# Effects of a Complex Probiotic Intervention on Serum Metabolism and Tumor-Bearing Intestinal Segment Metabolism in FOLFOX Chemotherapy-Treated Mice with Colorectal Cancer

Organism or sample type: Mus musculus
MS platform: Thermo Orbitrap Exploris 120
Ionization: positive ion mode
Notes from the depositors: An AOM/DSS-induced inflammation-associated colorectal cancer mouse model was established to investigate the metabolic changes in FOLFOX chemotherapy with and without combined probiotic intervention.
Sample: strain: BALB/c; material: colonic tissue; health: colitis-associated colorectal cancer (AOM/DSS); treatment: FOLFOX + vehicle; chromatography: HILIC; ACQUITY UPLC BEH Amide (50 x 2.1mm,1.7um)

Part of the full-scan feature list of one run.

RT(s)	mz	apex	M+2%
217	406.132	3.9e5	-
217	273.043	3.4e5	-
217	288.228	3.0e5	-
217	295.025	2.9e5	-
217	318.986	2.4e5	-
217	276.018	2.4e5	-
217	381.982	1.6e5	-
217	358.021	1.1e5	-
217	168.113	8.9e4	-
217	403.964	8.1e4	-
217	212.164	7.9e4	-
218	147.114	5.1e5	-
218	297.999	2.9e5	-
218	359.091	2.8e5	-
218	178.107	2.7e5	-
218	316.175	2.1e5	-
218	144.077	1.4e5	-
218	251.049	1.4e5	-
218	330.188	1.4e5	-
218	360.201	1.4e5	-
218	304.198	1.3e5	-
218	355.154	1.3e5	-
218	268.988	1.3e5	-
218	234.046	1.3e5	-
218	360.995	1.1e5	-
218	389.214	1.1e5	-
218	381.073	1.0e5	-
218	333.052	9.9e4	-
218	334.960	9.5e4	-
218	444.069	9.2e4	-
218	212.064	9.0e4	-
218	349.029	8.8e4	-
218	317.193	8.8e4	-
218	313.973	8.0e4	-
218	277.150	1.3e6	-
218	164.930	3.9e5	-
218	207.014	3.5e5	-
218	259.140	3.3e5	-
218	202.166	2.6e5	-
218	218.113	2.1e5	-
218	238.045	2.1e5	-
218	228.996	1.9e5	-
218	190.082	1.7e5	-
218	310.999	1.4e5	-
218	172.133	1.1e5	-
218	250.178	1.1e5	-
218	227.223	1.0e5	-
218	318.065	9.7e4	-
219	304.175	4.5e5	-
219	216.063	1.4e5	-
219	166.053	9.6e4	-
219	174.149	8.6e4	-
220	171.088	6.0e5	-
220	184.979	3.2e5	-
220	214.112	1.9e5	-
220	228.001	1.7e5	-
220	224.972	1.3e5	-
220	269.957	1.1e5	-
220	117.075	8.8e4	-
220	115.069	8.3e4	-
220	177.024	5.9e5	-
220	169.058	4.6e5	-
220	150.014	2.4e5	-
220	197.139	1.5e5	-
220	184.133	1.3e5	-
220	185.032	1.0e5	-
220	353.031	8.5e4	-
221	218.150	3.5e5	-
221	260.160	3.4e5	-
221	245.150	2.9e5	-
221	114.091	2.7e5	-
221	189.098	2.5e5	-
221	300.202	1.3e5	-
221	232.165	1.2e5	-
221	301.162	1.0e5	-
221	81.045	8.2e4	-
221	422.106	7.9e4	-
222	262.103	1.1e6	-
222	161.130	8.2e5	-
222	448.143	6.4e5	-
222	434.127	3.4e5	-
222	298.187	3.1e5	-
222	450.046	2.9e5	-
222	142.035	2.8e5	-
222	318.077	2.0e5	-
222	442.277	1.7e5	-
222	215.223	1.2e5	-
222	159.162	1.2e5	-
222	208.156	1.1e5	-
222	263.175	1.0e5	-
222	416.262	1.0e5	-
222	267.026	1.0e5	-
222	242.150	9.6e4	-
222	205.060	9.6e4	-
222	496.421	8.4e4	-
222	404.130	1.1e6	-
222	386.120	1.0e6	-
222	432.221	9.5e5	-
222	622.171	8.7e5	-
222	414.186	8.3e5	-
222	384.064	7.8e5	-
222	282.050	6.9e5	-
222	125.001	6.7e5	-
222	360.124	5.2e5	-
222	440.060	4.1e5	-
222	381.043	3.4e5	-
222	283.110	3.2e5	-
222	400.052	3.2e5	-
222	385.127	3.1e5	-
222	105.110	3.0e5	-
222	188.992	2.7e5	-
222	227.081	2.6e5	-
222	340.100	2.4e5	-
222	407.117	2.4e5	-
222	378.070	2.3e5	-
222	447.072	1.5e5	-
222	387.051	1.4e5	-
222	128.143	1.1e5	-
222	373.219	1.0e5	-
222	166.026	9.9e4	-
222	409.245	9.4e4	-
222	175.090	9.3e4	-
222	464.229	9.1e4	-
222	153.102	8.9e4	-
222	238.191	8.4e4	-
222	167.081	8.3e4	-
223	266.076	1.3e6	-
223	329.218	6.5e5	-
223	202.082	6.0e5	-
223	189.123	5.1e5	-
223	244.094	4.5e5	-
223	400.195	4.1e5	-
223	225.100	3.8e5	-
223	206.152	3.8e5	-
223	357.224	3.1e5	-
223	270.145	2.7e5	-
223	322.072	2.2e5	-
223	338.182	1.7e5	-
223	482.309	1.7e5	-
223	308.090	1.6e5	-
223	382.160	1.4e5	-
223	159.113	1.4e5	-
223	165.138	1.1e5	-
223	218.186	9.8e4	-
223	337.142	9.7e4	-
223	259.249	9.0e4	-
224	286.151	1.1e6	-
224	133.061	9.4e5	-
224	106.050	4.2e5	-
224	302.146	4.2e5	-
224	189.160	1.5e5	-
224	208.181	1.0e5	-
225	172.083	2.6e5	-
225	156.113	1.2e5	-
225	200.023	1.1e5	-
225	220.066	1.1e5	-
225	73.084	1.1e5	-
225	117.077	9.4e4	-
225	360.224	9.3e4	-
225	200.176	9.3e4	-
225	172.152	8.4e4	-
225	86.096	4.8e5	-
225	103.123	2.3e5	-
225	298.983	2.2e5	-
225	314.957	1.5e5	-
225	253.999	1.5e5	-
225	100.087	1.3e5	-
225	345.004	1.3e5	-
225	232.092	1.0e5	-
225	382.057	1.0e5	-
225	193.144	9.1e4	-
226	136.064	1.2e6	-
226	290.160	1.2e6	-
226	214.006	1.1e6	-
226	102.055	9.7e5	-
226	170.092	9.7e5	10
226	198.085	8.6e5	-
226	213.098	6.1e5	-
226	89.055	6.1e5	-
226	203.150	5.4e5	-
226	147.113	5.2e5	-
226	220.020	5.0e5	-
226	227.114	3.7e5	-
226	107.065	3.3e5	-
226	284.135	3.2e5	-
226	214.059	3.1e5	-
226	276.001	3.0e5	-
226	375.198	2.7e5	-
226	311.983	2.6e5	-
226	195.003	2.4e5	-
226	429.062	2.4e5	-
226	270.119	2.4e5	-
226	158.092	2.2e5	-
226	235.994	2.1e5	-
226	120.081	2.1e5	-
226	254.019	1.9e5	-
226	257.124	1.7e5	-
226	198.052	1.7e5	-
226	277.002	1.7e5	-
226	302.207	1.7e5	-
226	318.177	1.5e5	-
226	289.187	1.3e5	-
226	87.055	1.3e5	-
226	296.009	1.2e5	-
226	346.059	1.0e5	-
226	333.964	9.2e4	-
226	411.038	8.6e4	-
226	283.015	8.2e4	-
227	198.038	1.3e6	-
227	361.059	7.9e5	-
227	367.073	7.1e5	-
227	153.071	5.1e5	-
227	383.041	5.1e5	-
227	389.055	4.7e5	-
227	207.998	4.2e5	-
227	578.304	4.0e5	-
227	229.980	3.8e5	-
227	74.060	2.9e5	-
227	140.118	2.7e5	-
227	151.625	2.3e5	-
227	252.033	2.2e5	-
227	399.016	2.1e5	-
227	405.028	1.9e5	-
227	185.032	1.8e5	-
227	377.035	1.7e5	-
227	214.012	1.7e5	-
227	274.014	1.7e5	-
227	339.064	1.6e5	-
227	348.090	1.6e5	-
227	360.075	1.6e5	-
227	195.123	1.6e5	-
227	373.087	1.6e5	-
227	227.034	1.5e5	-
227	345.078	1.5e5	-
227	317.083	1.5e5	-
227	269.161	1.4e5	-
227	323.097	1.3e5	-
227	574.060	1.2e5	-
227	326.108	1.1e5	-
227	370.072	1.1e5	-
227	258.047	1.0e5	-
227	355.041	1.0e5	-
227	115.069	1.0e5	-
227	268.010	9.6e4	-
227	230.051	9.2e4	-
227	149.057	8.9e4	-
227	345.224	8.7e4	-
227	401.214	8.2e4	-
227	211.056	8.2e4	-
227	174.014	7.8e4	-
227	243.108	7.1e5	-
227	106.086	2.6e5	-
227	189.134	1.2e5	-
227	304.998	1.2e5	-
227	317.997	1.2e5	-
227	168.077	1.1e5	-
227	255.145	1.1e5	-
227	292.976	1.0e5	-
228	157.083	1.1e6	-
228	221.642	3.4e5	-
228	284.160	3.2e5	-
228	201.087	2.6e5	-
228	133.097	1.8e5	-
228	303.141	1.3e5	-
228	176.116	1.1e5	-
228	303.177	1.1e5	-
228	186.123	1.1e5	-
228	140.057	9.6e4	-
228	188.082	9.0e4	-
229	246.181	1.0e6	-
229	122.081	8.4e5	-
229	159.076	5.8e5	-
229	128.070	4.8e5	-
229	220.072	3.1e5	-
229	203.139	2.9e5	-
229	163.050	2.0e5	-
229	165.066	1.8e5	-
229	130.086	1.5e5	-
229	288.130	1.3e5	-
229	115.086	1.3e5	-
229	177.106	1.1e5	-
229	89.034	9.3e4	-
229	276.191	1.3e6	-
229	380.989	9.4e5	-
229	398.975	8.0e5	-
229	314.171	3.5e5	-
229	346.172	1.7e5	-
229	245.124	1.5e5	-
229	92.070	1.3e5	-
229	255.181	1.1e5	-
229	369.213	1.1e5	-
229	243.151	8.7e4	-
230	384.115	7.4e5	-
230	334.186	3.2e5	-
230	249.108	1.9e5	-
230	347.043	9.3e4	-
230	257.099	8.8e4	-
231	178.008	1.1e6	-
231	134.045	9.7e5	-
231	357.213	1.7e5	-
231	297.967	1.6e5	-
231	100.112	1.5e5	-
231	88.039	1.4e5	-
231	174.160	8.1e4	-
232	199.990	5.3e5	-
232	193.982	2.3e5	-
232	220.118	2.3e5	-
232	215.964	2.2e5	-
232	258.144	2.0e5	-
232	238.017	1.6e5	-
232	284.968	1.6e5	-
232	178.992	1.5e5	-
232	333.028	1.2e5	-
232	259.999	1.1e5	-
232	218.124	1.1e5	-
232	239.983	8.9e4	-
232	264.060	9.8e5	-
232	219.097	6.4e5	-
232	331.209	4.9e5	-
232	303.130	2.9e5	-
232	162.076	1.6e5	-
232	300.942	1.2e5	-
232	278.961	7.9e4	-
233	129.102	4.1e5	-
233	192.098	3.6e5	-
233	276.155	2.7e5	-
233	402.209	2.5e5	-
233	177.123	1.1e5	-
233	370.052	8.5e4	-
234	276.166	5.7e5	-
234	348.070	4.5e5	-
234	413.203	1.5e5	-
234	446.236	1.2e5	-
234	263.160	9.5e4	-
235	256.094	2.5e5	-
235	123.941	1.5e5	-
235	272.171	1.1e5	-
235	276.119	6.2e5	-
235	217.082	3.1e5	-
235	279.056	1.2e5	-
235	220.925	9.9e4	-
235	331.176	9.4e4	-
235	302.146	8.9e4	-
235	266.172	8.5e4	-
236	342.166	1.9e5	-
236	160.901	1.8e5	-
236	284.085	1.6e5	-
236	218.077	1.6e5	-
236	180.904	1.4e5	-
236	112.062	1.3e5	-
236	221.077	1.2e5	-
236	106.065	8.2e4	-
237	285.119	1.1e6	-
237	157.083	9.7e5	-
237	140.002	6.4e5	-
237	241.129	5.3e5	-
237	290.207	3.7e5	-
237	142.948	3.0e5	-
237	124.024	2.8e5	-
237	134.966	1.6e5	-
237	137.107	1.4e5	-
237	343.209	1.3e5	-
237	191.139	9.7e4	-
237	158.922	9.5e4	-
237	172.922	8.5e4	-
237	184.003	8.3e4	-
237	381.213	8.3e4	-
238	249.119	1.2e6	-
238	91.050	4.5e5	-
238	300.155	2.9e5	-
238	210.133	2.8e5	-
238	235.129	2.4e5	-
238	345.084	2.4e5	-
238	110.071	2.4e5	-
238	88.076	2.3e5	-
238	355.092	2.0e5	-
238	303.177	1.9e5	-
238	271.103	1.9e5	-
238	139.050	1.5e5	-
238	330.073	1.4e5	-
238	289.125	1.3e5	-
238	266.123	9.8e4	-
238	298.053	9.0e4	-
239	308.091	1.3e6	-
239	262.888	1.1e6	-
239	164.920	1.0e6	-
239	235.092	8.2e5	-
239	306.075	7.5e5	-
239	226.084	6.9e5	-
239	158.912	5.9e5	-
239	430.704	5.9e5	-
239	231.108	4.9e5	-
239	180.894	4.9e5	-
239	274.103	4.4e5	-
239	177.033	3.7e5	-
239	303.130	3.5e5	-
239	247.094	2.6e5	-
239	229.118	2.6e5	-
239	367.198	2.5e5	-
239	262.103	2.4e5	-
